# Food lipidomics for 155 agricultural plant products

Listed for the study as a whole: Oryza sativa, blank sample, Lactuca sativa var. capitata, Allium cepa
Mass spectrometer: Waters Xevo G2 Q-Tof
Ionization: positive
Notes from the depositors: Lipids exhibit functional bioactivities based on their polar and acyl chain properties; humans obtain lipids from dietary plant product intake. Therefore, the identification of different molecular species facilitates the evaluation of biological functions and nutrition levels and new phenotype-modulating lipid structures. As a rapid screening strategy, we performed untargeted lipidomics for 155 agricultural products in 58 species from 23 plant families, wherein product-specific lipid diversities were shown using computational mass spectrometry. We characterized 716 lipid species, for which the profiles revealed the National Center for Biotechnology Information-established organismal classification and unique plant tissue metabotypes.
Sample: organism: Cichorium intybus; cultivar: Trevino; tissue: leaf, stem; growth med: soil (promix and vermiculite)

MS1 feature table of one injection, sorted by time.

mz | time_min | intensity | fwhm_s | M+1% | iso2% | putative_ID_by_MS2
483.126 | 0.25 | 2.5e3 | 3 | - | - |
331.082 | 0.25 | 2.0e3 | 6 | - | - |
104.109 | 0.25 | 1.9e3 | 3 | - | - |
500.152 | 0.25 | 1.9e3 | 5 | - | - |
118.087 | 0.26 | 3.2e3 | 4 | 14 | - |
427.126 | 0.26 | 2.2e3 | 3 | - | - |
156.043 | 0.27 | 3.9e3 | 3 | 10 | - |
155.155 | 0.27 | 1.8e3 | 3 | - | - |
259.023 | 0.28 | 2.3e3 | 3 | - | - |
261.112 | 0.29 | 2.0e3 | 6 | - | - |
291.048 | 0.30 | 3.4e3 | 4 | - | - |
415.171 | 0.31 | 1.1e4 | 4 | 24 | 11 |
327.157 | 0.32 | 2.8e3 | 4 | - | - |
202.124 | 0.33 | 2.5e3 | 4 | - | - |
197.120 | 0.33 | 2.0e3 | 6 | - | - |
213.148 | 0.34 | 2.7e3 | 3 | - | - |
399.198 | 0.34 | 4.3e3 | 4 | 22 | - |
213.150 | 0.34 | 2.4e3 | 5 | - | - |
215.165 | 0.35 | 1.9e3 | 9 | 17 | - |
271.191 | 0.35 | 1.0e4 | 7 | 21 | - |
311.184 | 0.39 | 1.8e3 | 3 | - | - |
179.144 | 0.42 | 1.4e4 | 8 | 14 | - |
197.154 | 0.42 | 6.9e3 | 9 | 16 | - |
161.133 | 0.42 | 6.2e3 | 8 | 12 | - |
181.123 | 0.45 | 3.7e3 | 7 | 17 | - |
199.134 | 0.45 | 3.7e3 | 7 | 10 | - |
237.146 | 0.46 | 1.7e3 | 3 | - | - |
343.154 | 0.51 | 4.2e3 | 6 | - | - |
325.142 | 0.51 | 1.9e3 | 2 | - | - |
325.145 | 0.52 | 2.0e3 | 4 | - | - |
225.198 | 0.63 | 1.6e3 | 6 | - | - |
357.171 | 0.65 | 2.6e3 | 2 | - | - |
357.166 | 0.68 | 2.4e3 | 2 | - | - |
181.123 | 0.69 | 2.2e3 | 8 | - | - |
213.149 | 0.72 | 3.3e3 | 8 | - | - |
269.201 | 0.77 | 8.6e3 | 6 | 21 | - |
268.192 | 0.78 | 5.8e3 | 6 | - | - |
267.186 | 0.80 | 1.4e4 | 6 | - | - |
227.064 | 0.81 | 1.7e3 | 7 | - | - |
181.123 | 0.88 | 3.2e3 | 6 | - | - |
227.164 | 0.91 | 8.4e3 | 7 | - | - |
453.323 | 0.97 | 1.6e3 | 8 | - | - |
452.321 | 0.99 | 5.5e3 | 8 | - | - |
599.407 | 1.15 | 3.0e3 | 9 | - | - |
309.119 | 1.24 | 4.2e3 | 5 | - | - |
699.356 | 1.24 | 1.9e3 | 10 | - | - |
695.405 | 1.25 | 1.8e3 | 4 | - | - |
560.307 | 1.25 | 1.6e3 | 5 | - | - |
599.414 | 1.25 | 1.6e3 | 3 | - | - |
149.024 | 1.27 | 5.3e3 | 6 | - | - |
548.307 | 1.27 | 2.3e3 | 6 | - | - |
279.159 | 1.27 | 1.9e3 | 6 | - | - |
518.327 | 1.27 | 1.6e3 | 2 | - | - |
513.269 | 1.28 | 2.7e3 | 6 | 28 | - |
525.268 | 1.28 | 2.3e3 | 6 | - | - |
537.267 | 1.30 | 1.6e3 | 2 | - | - |
316.285 | 1.31 | 3.5e3 | 6 | 28 | - |
281.166 | 1.34 | 3.4e3 | 5 | - | - |
694.400 | 1.34 | 3.5e3 | 11 | - | - |
574.321 | 1.46 | 5.2e3 | 6 | 25 | 23 |
563.325 | 1.46 | 3.4e3 | 6 | 33 | - |
562.321 | 1.49 | 1.5e4 | 6 | 31 | 8 |
527.284 | 1.49 | 1.2e4 | 6 | - | - |
539.283 | 1.49 | 5.8e3 | 7 | 34 | 11 |
497.311 | 1.51 | 8.5e3 | 7 | 26 | 7 |
498.312 | 1.51 | 2.6e3 | 6 | 23 | - |
409.275 | 1.51 | 2.4e3 | 6 | 34 | - |
409.270 | 1.53 | 2.6e3 | 8 | 31 | - |
353.269 | 1.58 | 5.5e4 | 11 | 24 | 4 |
532.347 | 1.58 | 3.7e4 | 11 | 30 | 6 |
537.302 | 1.58 | 9.7e3 | 11 | 31 | 8 |
261.222 | 1.58 | 8.1e3 | 11 | 18 | - |
335.259 | 1.58 | 4.3e3 | 10 | - | - |
583.415 | 1.58 | 3.0e3 | 9 | - | - |
538.302 | 1.58 | 2.9e3 | 10 | 27 | - |
243.212 | 1.58 | 2.3e3 | 11 | - | - |
573.373 | 1.58 | 2.1e3 | 4 | - | - |
546.361 | 1.58 | 1.9e3 | 12 | 35 | - |
1046.665 | 1.58 | 1.6e3 | 4 | - | - |
520.339 | 1.60 | 7.2e3 | 11 | 35 | 8 |
1051.615 | 1.60 | 6.2e3 | 6 | 65 | - |
515.322 | 1.60 | 5.0e3 | 6 | 35 | 7 |
553.277 | 1.60 | 2.7e3 | 10 | - | - |
355.283 | 1.60 | 2.2e3 | 5 | - | - |
618.390 | 1.68 | 2.1e3 | 6 | - | - |
576.337 | 1.69 | 2.9e4 | 5 | 31 | 7 |
541.300 | 1.69 | 2.1e4 | 5 | 34 | 5 |
559.311 | 1.69 | 3.4e3 | 5 | 23 | - |
1134.646 | 1.69 | 2.6e3 | 4 | 60 | - |
617.367 | 1.69 | 2.4e3 | 5 | - | - |
618.378 | 1.69 | 2.1e3 | 5 | - | - |
553.295 | 1.69 | 2.0e3 | 7 | 23 | - |
457.242 | 1.69 | 1.9e3 | 7 | - | - |
618.425 | 1.75 | 2.6e3 | 4 | - | - |
274.159 | 1.78 | 2.1e3 | 3 | - | - |
487.296 | 1.79 | 6.4e3 | 4 | 40 | 6 |
545.352 | 1.79 | 3.0e3 | 4 | - | - |
504.323 | 1.80 | 1.4e4 | 4 | 30 | 6 |
546.363 | 1.80 | 2.3e3 | 4 | 36 | - |
228.233 | 1.82 | 2.9e3 | 4 | 20 | - |
742.471 | 1.84 | 1.7e3 | 5 | - | - |
752.393 | 1.85 | 1.9e3 | 3 | - | - |
672.414 | 1.85 | 1.9e3 | 4 | 38 | - |
740.458 | 1.87 | 3.2e3 | 4 | 45 | - |
355.284 | 1.88 | 2.6e3 | 4 | - | - |
590.354 | 1.90 | 4.7e3 | 4 | - | - |
555.314 | 1.91 | 3.2e3 | 4 | 34 | - |
496.338 | 1.91 | 6.5e3 | 5 | 30 | 5 |
522.354 | 1.91 | 2.4e3 | 5 | - | - |
591.358 | 1.92 | 1.9e3 | 3 | - | - |
676.452 | 1.96 | 2.7e3 | 5 | - | - |
740.453 | 1.96 | 1.6e3 | 2 | - | - |
375.258 | 1.97 | 5.5e3 | 3 | - | - |
393.277 | 1.97 | 3.3e3 | 4 | - | - |
261.221 | 1.98 | 3.9e3 | 4 | 24 | - |
991.313 | 2.00 | 1.9e4 | 3 | - | - |
991.060 | 2.00 | 1.6e4 | 4 | 86 | - |
991.812 | 2.00 | 9.5e3 | 4 | 7 | - |
353.268 | 2.00 | 9.2e3 | 5 | 28 | - |
1321.081 | 2.00 | 6.6e3 | 3 | 59 | - |
990.812 | 2.00 | 6.1e3 | 4 | - | - |
1321.416 | 2.00 | 5.9e3 | 3 | 25 | - |
1321.754 | 2.00 | 5.9e3 | 3 | 19 | - |
992.329 | 2.00 | 1.8e3 | 4 | - | - |
994.567 | 2.01 | 2.6e3 | 4 | 98 | - |
786.484 | 2.02 | 2.3e3 | 4 | 38 | - |
619.431 | 2.04 | 1.5e4 | 4 | 36 | 7 |
618.425 | 2.04 | 9.8e3 | 4 | - | - |
674.435 | 2.06 | 2.5e3 | 6 | 50 | 33 |
888.525 | 2.06 | 5.4e3 | 4 | 51 | - |
893.485 | 2.07 | 2.5e3 | 3 | 53 | - |
700.448 | 2.07 | 1.7e3 | 8 | - | - |
336.325 | 2.08 | 2.2e3 | 3 | - | - |
259.207 | 2.08 | 1.7e3 | 5 | - | - |
798.486 | 2.09 | 2.9e3 | 4 | 45 | 14 |
331.282 | 2.09 | 2.7e3 | 3 | - | - |
1315.422 | 2.10 | 3.5e3 | 4 | 257 | - |
987.311 | 2.11 | 1.9e4 | 3 | 63 | - |
987.063 | 2.11 | 1.7e4 | 4 | 91 | - |
986.813 | 2.11 | 9.1e3 | 3 | - | - |
990.569 | 2.12 | 2.7e3 | 4 | 115 | - |
990.819 | 2.13 | 3.4e3 | 4 | 66 | - |
352.320 | 2.16 | 2.5e3 | 5 | - | - |
512.331 | 2.16 | 2.3e3 | 4 | - | - |
602.429 | 2.16 | 1.7e3 | 5 | - | - |
566.378 | 2.17 | 1.3e5 | 4 | 33 | 7 |
383.315 | 2.17 | 8.6e3 | 4 | 22 | - |
704.482 | 2.23 | 3.4e3 | 6 | - | - |
355.283 | 2.27 | 1.0e4 | 3 | 19 | - |
263.236 | 2.27 | 9.1e3 | 5 | - | - |
337.273 | 2.27 | 4.1e3 | 5 | - | - |
377.266 | 2.27 | 4.0e3 | 3 | - | - |
372.308 | 2.27 | 3.1e3 | 6 | - | - |
245.225 | 2.27 | 3.1e3 | 5 | 24 | - |
315.252 | 2.29 | 4.7e4 | 4 | 20 | 3 |
301.238 | 2.29 | 3.1e3 | 3 | - | - |
662.437 | 2.29 | 2.9e3 | 6 | - | - |
814.522 | 2.30 | 3.3e3 | 7 | 50 | - |
800.504 | 2.32 | 8.4e3 | 8 | 45 | 15 |
1155.325 | 2.32 | 4.8e3 | 5 | - | - |
1154.986 | 2.32 | 4.7e3 | 4 | 47 | - |
726.475 | 2.34 | 5.0e4 | 4 | 45 | 11 |
731.430 | 2.34 | 1.4e4 | 6 | 45 | 12 |
529.387 | 2.34 | 1.2e4 | 4 | 46 | 10 |
702.468 | 2.34 | 4.4e3 | 9 | 38 | - |
547.397 | 2.34 | 3.7e3 | 4 | 41 | - |
767.504 | 2.34 | 3.0e3 | 4 | 50 | 14 |
773.478 | 2.34 | 2.2e3 | 5 | - | - |
709.445 | 2.34 | 2.0e3 | 5 | - | - |
691.436 | 2.34 | 2.0e3 | 5 | 46 | - |
772.484 | 2.36 | 2.0e3 | 7 | - | - |
256.263 | 2.38 | 1.5e4 | 5 | 18 | - |
826.521 | 2.40 | 5.6e3 | 6 | 47 | 16 |
660.419 | 2.40 | 2.5e3 | 9 | - | - |
784.471 | 2.42 | 8.5e3 | 5 | - | - |
680.481 | 2.43 | 2.2e3 | 4 | 32 | - |
638.435 | 2.46 | 6.0e3 | 4 | - | - |
790.516 | 2.46 | 1.9e3 | 6 | 45 | - |
1149.658 | 2.48 | 1.4e4 | 4 | 126 | - |
331.282 | 2.48 | 5.0e3 | 4 | - | - |
313.271 | 2.48 | 4.1e3 | 4 | - | - |
282.279 | 2.48 | 2.0e3 | 9 | - | - |
748.476 | 2.51 | 6.9e3 | 4 | 39 | - |
601.421 | 2.56 | 1.3e5 | 9 | 41 | 8 | C40H57O4+
600.414 | 2.56 | 5.6e4 | 14 | - | - |
583.412 | 2.56 | 4.0e4 | 9 | 43 | 12 |
565.402 | 2.56 | 1.4e4 | 8 | 46 | - |
181.122 | 2.56 | 4.0e3 | 10 | - | - |
678.467 | 2.56 | 2.8e3 | 9 | 36 | - |
728.491 | 2.56 | 1.7e3 | 4 | 44 | - |
599.407 | 2.57 | 5.1e3 | 8 | - | - |
636.423 | 2.57 | 5.1e3 | 7 | 37 | - |
802.522 | 2.57 | 3.2e3 | 5 | - | - |
617.417 | 2.57 | 2.6e3 | 7 | - | - |
618.419 | 2.57 | 1.8e3 | 6 | - | - |
828.533 | 2.59 | 1.3e4 | 8 | 68 | 17 |
798.485 | 2.59 | 2.0e3 | 5 | - | - |
824.549 | 2.61 | 7.4e3 | 10 | 45 | - |
786.490 | 2.64 | 2.1e4 | 5 | 45 | 14 |
282.221 | 2.66 | 2.1e4 | 5 | 19 | - |
